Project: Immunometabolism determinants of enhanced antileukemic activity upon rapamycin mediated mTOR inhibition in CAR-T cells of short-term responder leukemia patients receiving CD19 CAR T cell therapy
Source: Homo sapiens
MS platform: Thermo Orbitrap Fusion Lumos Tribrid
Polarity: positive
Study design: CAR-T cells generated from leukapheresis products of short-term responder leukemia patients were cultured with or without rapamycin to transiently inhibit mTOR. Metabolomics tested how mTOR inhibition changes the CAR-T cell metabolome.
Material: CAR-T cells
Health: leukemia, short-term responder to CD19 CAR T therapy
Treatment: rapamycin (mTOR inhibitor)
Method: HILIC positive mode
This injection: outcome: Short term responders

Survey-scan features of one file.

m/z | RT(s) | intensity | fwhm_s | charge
97.0760 | 378 | 6.2e5 | 17 | -
148.1120 | 378 | 2.0e5 | 50 | -
121.9661 | 379 | 1.3e6 | 6 | -
664.5277 | 379 | 6.4e5 | 13 | 1
165.1386 | 379 | 2.2e5 | 73 | -
82.7280 | 379 | 1.3e5 | 24 | -
704.5548 | 380 | 3.8e5 | 16 | -
194.1176 | 380 | 1.3e5 | 47 | -
603.5349 | 381 | 8.4e5 | 19 | 1
743.5414 | 381 | 5.5e5 | 21 | -
605.5503 | 381 | 1.3e6 | 21 | 1
82.9519 | 381 | 1.7e5 | 17 | -
90.0549 | 382 | 5.5e5 | 20 | -
102.1302 | 382 | 5.2e5 | 2 | -
705.5600 | 382 | 2.3e5 | 19 | -
601.5192 | 382 | 1.8e5 | 13 | -
563.5398 | 382 | 1.7e5 | 20 | -
107.0604 | 382 | 1.6e5 | 24 | -
426.3944 | 382 | 1.4e5 | 10 | -
121.9661 | 382 | 1.3e6 | 6 | -
187.9569 | 382 | 1.4e5 | 16 | -
169.0859 | 383 | 1.5e5 | 81 | -
100.0757 | 383 | 7.0e5 | 16 | -
113.0597 | 384 | 1.5e5 | 46 | -
103.9553 | 385 | 1.0e6 | 12 | -
678.5066 | 385 | 5.4e5 | 14 | -
104.9923 | 385 | 1.7e5 | 38 | -
742.5377 | 385 | 1.1e6 | 22 | -
271.0144 | 385 | 4.6e5 | 70 | -
144.9748 | 386 | 2.3e5 | 10 | -
102.1340 | 386 | 2.0e5 | 6 | -
679.5101 | 386 | 2.4e5 | 14 | -
197.1648 | 386 | 1.2e5 | 22 | -
210.1601 | 387 | 2.8e5 | 54 | -
139.0754 | 387 | 1.4e5 | 62 | -
218.2115 | 387 | 1.4e5 | 53 | -
706.5701 | 387 | 1.6e5 | 7 | -
591.5351 | 387 | 1.5e5 | 19 | -
318.1912 | 387 | 1.4e5 | 71 | -
128.0818 | 389 | 1.4e5 | 33 | -
